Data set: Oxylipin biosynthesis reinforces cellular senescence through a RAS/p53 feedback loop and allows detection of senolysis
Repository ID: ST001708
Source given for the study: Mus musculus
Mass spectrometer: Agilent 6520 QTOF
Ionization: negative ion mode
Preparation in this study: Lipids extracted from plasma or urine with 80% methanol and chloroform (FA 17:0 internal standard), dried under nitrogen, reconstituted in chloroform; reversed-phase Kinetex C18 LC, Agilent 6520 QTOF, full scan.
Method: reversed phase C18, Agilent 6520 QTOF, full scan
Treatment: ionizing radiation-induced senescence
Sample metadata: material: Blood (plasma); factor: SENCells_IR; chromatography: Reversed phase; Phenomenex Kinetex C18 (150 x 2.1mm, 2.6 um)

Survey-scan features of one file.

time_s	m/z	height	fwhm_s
61	141.017	2.1e4	4
61	217.003	1.2e4	6
61	194.989	7.9e3	4
62	154.974	2.2e4	8
62	101.002	3.5e3	5
63	110.984	4.7e3	8
63	89.025	3.7e3	5
63	170.944	2.7e3	16
64	224.998	3.0e3	7
78	197.963	3.9e3	27
85	384.934	3.3e3	12
148	194.988	2.6e3	17
161	1035.995	5.0e3	9
202	197.961	2.8e3	15
215	217.003	6.4e3	8
267	194.988	2.4e3	60
276	121.029	1.6e4	14
278	92.027	6.9e3	26
344	197.963	3.3e3	33
351	1035.993	4.7e3	6
439	1035.991	5.6e3	6
518	520.910	5.8e3	167
531	135.045	6.1e3	6
547	92.026	4.6e3	19
551	138.020	3.1e3	9
579	230.985	6.3e3	7
581	204.970	4.6e3	596
630	194.988	3.0e3	61
635	170.944	2.9e3	12
639	384.935	4.7e3	18
651	280.983	3.4e3	6
655	298.943	5.8e3	9
694	541.227	4.3e3	9
694	427.235	3.2e3	5
703	329.176	1.0e4	6
713	197.963	3.8e3	18
713	284.268	2.7e3	305
736	226.978	2.3e3	49
751	528.273	3.0e3	7
763	303.233	4.1e3	28
764	745.625	1.0e4	28
764	858.617	3.5e3	39
767	743.623	3.2e4	27
767	748.528	1.2e4	45
767	857.615	4.8e3	39
767	822.440	4.6e3	36
767	701.593	4.0e3	33
767	746.623	3.3e3	23
767	773.633	3.1e3	19
768	727.591	4.9e3	33
768	641.573	4.4e3	21
768	489.325	4.3e3	38
770	722.513	1.1e4	41
771	1035.993	6.3e3	7
772	728.591	3.0e3	24
772	490.327	2.3e3	30
773	1033.988	1.5e5	19
773	226.978	2.7e3	9
775	790.540	2.4e3	53
776	293.175	5.2e3	16
776	447.135	4.3e3	8
776	407.171	3.4e3	24
779	788.543	4.4e3	39
781	221.154	3.6e3	17
782	330.979	5.3e3	15
782	394.976	4.6e3	7
782	406.184	2.3e3	15
786	864.576	2.4e3	53
788	186.104	1.0e4	12
790	714.507	3.0e3	33
794	313.145	5.1e3	13
803	1034.992	3.3e4	9
803	298.943	1.9e4	13
803	227.989	2.4e3	8
806	746.513	3.0e3	65
812	764.597	2.4e3	21
814	689.560	4.4e3	39
815	200.119	5.9e3	12
815	763.596	4.9e3	21
818	213.149	2.8e3	23
819	249.185	2.4e3	20
821	444.971	3.7e3	12
822	380.976	4.9e3	11
835	220.147	3.6e3	7
836	293.176	1.9e4	4
836	407.169	6.6e3	10
836	442.239	2.3e3	15
837	221.154	8.7e3	7
837	236.105	7.7e3	8
839	520.910	4.0e3	16
840	321.206	2.5e3	14
842	213.149	4.8e3	13
850	248.960	2.5e4	102
851	226.978	2.6e3	20
855	335.221	2.5e3	20
861	509.237	6.1e3	21
864	255.080	2.1e4	8
864	395.243	8.2e3	18
864	194.988	2.5e3	12
866	170.944	2.4e3	18
867	211.134	4.8e3	9
869	197.963	3.1e3	9
871	219.103	1.2e4	18
872	175.113	7.5e3	22
872	277.061	2.6e3	21
874	220.107	2.3e3	13
877	154.063	3.1e3	18
877	167.143	2.3e3	19
880	195.139	8.4e3	23
882	445.200	4.9e3	10
885	239.129	1.1e4	16
888	157.123	1.5e4	16
888	499.172	1.0e4	21
891	416.022	1.0e4	27
891	445.200	5.1e3	10
891	500.177	2.6e3	18
897	204.970	3.3e3	87
899	110.984	4.5e3	83
900	384.935	6.3e3	10
903	473.218	8.7e4	24
903	265.148	4.6e3	9
903	171.136	2.4e3	4
906	475.224	5.3e3	24
906	449.174	2.6e3	15
907	267.193	4.6e3	16
909	186.194	5.2e3	12
909	393.152	2.9e3	10
909	258.179	2.8e3	7
910	183.175	6.7e4	12
910	393.371	4.1e3	14
910	227.177	2.9e3	15
912	185.191	4.2e4	10
912	229.181	1.9e4	9
912	257.176	1.6e4	10
912	537.340	3.6e3	8
912	339.183	3.6e3	15
915	249.150	7.8e3	18
915	337.203	4.1e3	18
915	620.168	3.6e3	24
915	230.184	2.7e3	23
917	205.159	4.2e3	16
921	321.174	3.6e4	7
921	263.165	2.3e3	14
922	80.966	2.2e4	9
924	331.193	2.5e3	7
926	303.233	7.4e3	4
927	500.277	8.8e3	6
927	217.003	3.3e3	8
927	313.184	2.5e3	18
933	279.197	1.2e4	17
936	384.935	2.8e3	5
936	413.201	2.8e3	15
939	371.327	2.4e3	12
944	311.168	3.8e3	16
945	337.204	6.1e3	23
946	293.212	3.6e3	21
951	1033.988	1.6e5	9
951	277.181	3.9e3	20
953	311.170	4.2e3	22
954	315.196	2.8e3	18
954	476.200	2.5e3	19
955	177.095	2.9e3	19
958	171.138	5.9e3	12
964	534.206	3.4e3	21
967	528.274	5.6e3	7
967	226.978	4.0e3	72
968	480.309	3.3e3	9
969	303.231	3.2e3	7
973	449.157	2.3e3	18
976	313.181	5.6e4	19
976	395.185	3.7e3	16
979	257.166	2.5e3	16
985	325.189	2.6e3	12
986	436.283	5.5e3	7
989	301.180	2.5e3	21
991	327.200	3.0e3	22
991	185.188	2.5e3	7
992	271.227	3.0e3	35
1000	1034.990	3.4e4	7
1003	275.165	1.1e4	23
1006	462.298	5.2e3	10
1008	281.246	2.7e3	23
1009	317.212	2.5e3	42
1010	325.238	1.0e4	7
1010	384.936	3.3e3	23
1018	185.154	2.8e3	9
1018	433.314	2.4e3	39
1021	269.212	5.8e3	44
1024	319.227	4.3e3	29
1024	381.228	2.8e3	19
1024	384.938	2.5e3	4
1024	199.169	2.4e3	24
1027	233.154	1.2e5	22
1028	247.170	8.7e3	21
1028	221.154	4.6e3	10
1028	136.991	4.4e3	7
1031	235.161	2.8e3	20
1033	327.203	2.3e3	14
1042	297.243	4.3e3	36
1043	329.176	3.0e3	16
